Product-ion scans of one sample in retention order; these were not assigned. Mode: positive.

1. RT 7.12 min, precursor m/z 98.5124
56.050 | 54 / 56.965 | 1000 / 70.066 | 209 / 71.050 | 56

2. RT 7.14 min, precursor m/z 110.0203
72.937 | 43 / 77.999 | 492 / 87.004 | 1000 / 96.010 | 47 / 110.020 | 41

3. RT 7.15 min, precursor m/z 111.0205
56.965 | 54 / 78.999 | 139 / 83.061 | 50 / 88.005 | 1000 / 97.010 | 277

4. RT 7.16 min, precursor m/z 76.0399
58.029 | 341 / 58.066 | 537 / 76.040 | 1000

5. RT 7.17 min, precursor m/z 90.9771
56.965 | 91 / 65.039 | 143 / 71.069 | 76 / 73.085 | 1000 / 88.921 | 72

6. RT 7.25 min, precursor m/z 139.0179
56.965 | 1000 / 69.919 | 227 / 83.049 | 43 / 97.064 | 46 / 97.992 | 45 / 111.056 | 45 / 121.039 | 127

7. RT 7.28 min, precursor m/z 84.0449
56.050 | 308 / 84.045 | 1000

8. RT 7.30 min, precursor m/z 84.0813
56.050 | 467 / 84.081 | 1000

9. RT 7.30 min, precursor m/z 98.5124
55.055 | 55 / 56.050 | 59 / 56.965 | 1000 / 70.066 | 258 / 82.029 | 42

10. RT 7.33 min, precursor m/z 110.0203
77.999 | 474 / 87.004 | 1000 / 96.010 | 47

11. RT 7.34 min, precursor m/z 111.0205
56.965 | 52 / 78.999 | 131 / 83.061 | 56 / 87.004 | 60 / 88.005 | 1000 / 97.010 | 239

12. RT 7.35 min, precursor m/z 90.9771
56.965 | 397 / 65.039 | 166 / 73.085 | 1000 / 77.908 | 78

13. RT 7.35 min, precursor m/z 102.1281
56.965 | 1000 / 60.045 | 64 / 61.008 | 62 / 70.013 | 355 / 79.018 | 400 / 85.029 | 122 / 88.023 | 67 / 102.128 | 127

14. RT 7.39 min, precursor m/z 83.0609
52.372 | 32 / 53.773 | 35 / 55.055 | 150 / 83.061 | 1000

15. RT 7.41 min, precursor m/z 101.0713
55.055 | 164 / 59.061 | 1000 / 60.045 | 91 / 101.071 | 81

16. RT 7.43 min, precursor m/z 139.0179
56.965 | 1000 / 83.049 | 45 / 121.040 | 62

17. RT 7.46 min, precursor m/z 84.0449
53.003 | 22 / 56.050 | 305 / 84.045 | 1000

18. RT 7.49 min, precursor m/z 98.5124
55.055 | 51 / 56.050 | 63 / 56.965 | 1000 / 70.066 | 215 / 71.050 | 48

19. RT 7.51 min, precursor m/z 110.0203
72.938 | 42 / 77.999 | 552 / 87.004 | 1000 / 96.009 | 48

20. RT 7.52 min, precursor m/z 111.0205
56.965 | 75 / 68.050 | 64 / 78.999 | 130 / 83.061 | 61 / 87.004 | 56 / 88.005 | 1000 / 97.010 | 248

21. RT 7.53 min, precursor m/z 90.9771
56.965 | 115 / 73.039 | 87 / 73.084 | 1000 / 79.078 | 76

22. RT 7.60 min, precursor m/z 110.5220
72.937 | 46 / 77.999 | 499 / 78.999 | 92 / 83.061 | 43 / 87.004 | 1000 / 88.005 | 796 / 96.010 | 41 / 97.010 | 190 / 99.014 | 49

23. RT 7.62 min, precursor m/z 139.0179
56.965 | 1000 / 97.065 | 43 / 97.991 | 62 / 121.040 | 94

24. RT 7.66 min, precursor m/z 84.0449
53.003 | 21 / 56.050 | 342 / 84.045 | 1000

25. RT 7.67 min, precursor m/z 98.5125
56.050 | 80 / 56.965 | 1000 / 57.045 | 50 / 70.066 | 261 / 71.050 | 46

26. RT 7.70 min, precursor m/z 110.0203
77.999 | 526 / 87.004 | 1000

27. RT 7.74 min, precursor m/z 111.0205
56.965 | 66 / 68.050 | 42 / 70.066 | 44 / 78.999 | 167 / 83.061 | 62 / 87.004 | 61 / 88.005 | 1000 / 97.010 | 249 / 111.020 | 47

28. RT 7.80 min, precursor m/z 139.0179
56.965 | 1000 / 83.049 | 55 / 93.070 | 44 / 97.065 | 42 / 121.039 | 111

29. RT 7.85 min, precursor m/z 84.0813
56.050 | 525 / 84.081 | 1000

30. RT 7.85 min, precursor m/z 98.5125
55.055 | 59 / 56.050 | 74 / 56.965 | 1000 / 57.045 | 66 / 70.066 | 310

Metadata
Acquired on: Q Exactive Plus
Method: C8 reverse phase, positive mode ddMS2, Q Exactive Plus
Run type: blank
Study: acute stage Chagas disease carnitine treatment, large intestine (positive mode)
